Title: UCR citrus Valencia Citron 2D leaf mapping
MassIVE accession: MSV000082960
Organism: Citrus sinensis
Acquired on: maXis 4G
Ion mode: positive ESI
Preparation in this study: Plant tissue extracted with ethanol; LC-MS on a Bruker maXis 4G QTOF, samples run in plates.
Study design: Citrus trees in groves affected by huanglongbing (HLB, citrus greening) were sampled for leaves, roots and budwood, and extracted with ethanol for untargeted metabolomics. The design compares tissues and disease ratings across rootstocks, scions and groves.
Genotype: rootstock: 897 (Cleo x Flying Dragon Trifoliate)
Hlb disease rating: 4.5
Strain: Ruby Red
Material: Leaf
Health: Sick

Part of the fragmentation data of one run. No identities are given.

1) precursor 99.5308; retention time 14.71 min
MZ = 77.9986 79.0179 84.9432 87.0032 88.0028 88.0207 89.0028 90.0061 91.9430 96.0092 97.0090 97.0276 98.0058
Relative intensity = 5 4 5 79 21 21 4 4 5 93 100 37 19

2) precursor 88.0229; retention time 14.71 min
MZ = 77.9978 86.0040
Relative intensity = 64 100

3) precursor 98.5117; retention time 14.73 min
MZ = 87.0033 90.9486 96.0092 97.0093
Relative intensity = 85 6 100 7

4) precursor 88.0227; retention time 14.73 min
MZ = 74.9333 77.5009 86.0058 86.5056
Relative intensity = 15 24 100 41

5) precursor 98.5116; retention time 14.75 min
MZ = 86.0053 87.0034 90.9466 96.0092 97.0109
Relative intensity = 7 100 5 88 7

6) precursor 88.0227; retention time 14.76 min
MZ = 76.9965 77.9991 86.0060
Relative intensity = 12 50 100

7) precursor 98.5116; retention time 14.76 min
MZ = 77.9987 86.0063 87.0039 90.9462 95.0116 96.0087 97.0091
Relative intensity = 8 8 100 10 5 96 6

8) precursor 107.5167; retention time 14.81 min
MZ = 82.8809 84.9710 86.0054 87.0050 88.9526 95.0095 95.0327 98.0158 99.0155 103.9566
Relative intensity = 5 9 100 25 18 51 14 14 12 11

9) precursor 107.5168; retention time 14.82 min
MZ = 77.0005 86.0064 87.0048 95.0116 96.0091 96.9887 97.9454 98.0106
Relative intensity = 8 100 10 43 27 13 10 17

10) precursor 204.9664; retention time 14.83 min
MZ = 105.0345 114.9703 116.9519 135.9434 147.9653 152.0004 160.9646 161.0369 162.0177 172.0265 175.9582 176.0110 178.0603 178.9528 183.0285 186.9537 187.0298 192.0115 192.0387 193.0245 199.0403 201.0499
Relative intensity = 9 10 10 9 12 12 15 10 10 24 9 12 9 9 10 10 13 9 100 15 9 9

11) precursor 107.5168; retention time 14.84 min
MZ = 76.9999 77.8779 86.0070 87.0029 95.0116 96.0075 96.0863 97.0084 98.0135 104.0200
Relative intensity = 12 6 100 19 63 13 12 9 16 9

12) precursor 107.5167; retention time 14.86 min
MZ = 85.0056 86.0059 87.0033 88.0068 89.9426 95.0128 95.0350 96.0108 97.0083 99.0122 104.0039 105.0135
Relative intensity = 5 100 11 7 8 86 13 17 17 10 9 19

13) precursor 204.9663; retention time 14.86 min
MZ = 106.9941 114.9697 118.9646 140.0003 141.9626 145.9288 153.9566 160.0217 161.1354 165.9653 172.0168 175.0377 176.0456 180.9795 181.0446 181.9451 186.9430 188.0442 192.0382 193.0228 194.9848 202.0602
Relative intensity = 19 70 18 31 25 20 25 25 36 25 23 28 24 42 69 29 19 21 100 27 24 37

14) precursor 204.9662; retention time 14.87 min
MZ = 82.9217 106.9911 107.9518 108.9573 125.0045 139.9906 159.0096 160.0140 163.9427 172.0071 172.0279 176.0141 181.0296 181.9497 183.0345 185.0611 186.9550 191.8955 192.0378 193.0129 199.0229 204.9659
Relative intensity = 8 7 8 7 7 10 9 36 21 11 19 12 8 10 12 13 25 10 100 14 10 31

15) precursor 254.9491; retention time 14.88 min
MZ = 84.9595 117.8822 159.9748 165.9207 167.9186 168.9205 170.9252 179.8890 179.9219 184.9159 203.9406 205.9579 212.2340 213.9256 213.9612 215.9420 229.1721 231.9349 231.9832 236.9417 240.2721 254.9522
Relative intensity = 12 18 15 12 12 12 17 14 21 13 44 17 23 100 11 16 15 40 12 11 19 23

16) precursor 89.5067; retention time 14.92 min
MZ = 77.9988 86.0057 87.0032
Relative intensity = 6 8 100

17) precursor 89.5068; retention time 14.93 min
MZ = 77.9978 86.0062 87.0036
Relative intensity = 5 5 100

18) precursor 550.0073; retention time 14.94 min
MZ = 115.9581 131.9718 133.9674 154.9993 247.9334 419.0608 422.9078 525.9863 526.4939 526.9935 527.4901 527.9904 536.9980 538.5026
Relative intensity = 30 7 21 6 7 5 5 6 5 100 18 9 5 13

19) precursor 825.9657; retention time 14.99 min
MZ = 175.9900 221.9660 252.9278 258.9044 263.9005 320.9186 336.8849 337.8978 375.9162 386.9447 449.9136 467.8950 563.9741 581.9258 657.9897 691.2822 693.9388 712.3918 744.2608 783.2310 821.9953 825.9676
Relative intensity = 14 11 8 10 10 10 11 10 10 11 9 9 12 9 10 10 12 10 12 10 18 100

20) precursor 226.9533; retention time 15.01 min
MZ = 90.9480 114.9694 116.9715 118.9416 128.9400 136.9510 139.0505 145.9291 156.9772 157.0647 158.0693 159.9718 161.9447 163.9409 174.9861 181.9505 184.9680 185.0585 186.9531 204.9659 212.9439 213.0580
Relative intensity = 42 60 15 16 17 19 14 17 14 23 34 29 20 35 31 100 31 31 31 46 15 36

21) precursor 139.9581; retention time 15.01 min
MZ = 81.9380 84.9268 90.9485 97.9681 99.9479 100.9419 113.9439 113.9606 114.9648 115.9803 116.9719 117.9581 118.9416 118.9673 124.9515 131.9513 131.9743 132.1185 136.9518 136.9937
Relative intensity = 6 7 30 45 21 7 7 39 12 21 9 19 22 6 11 5 100 9 7 13
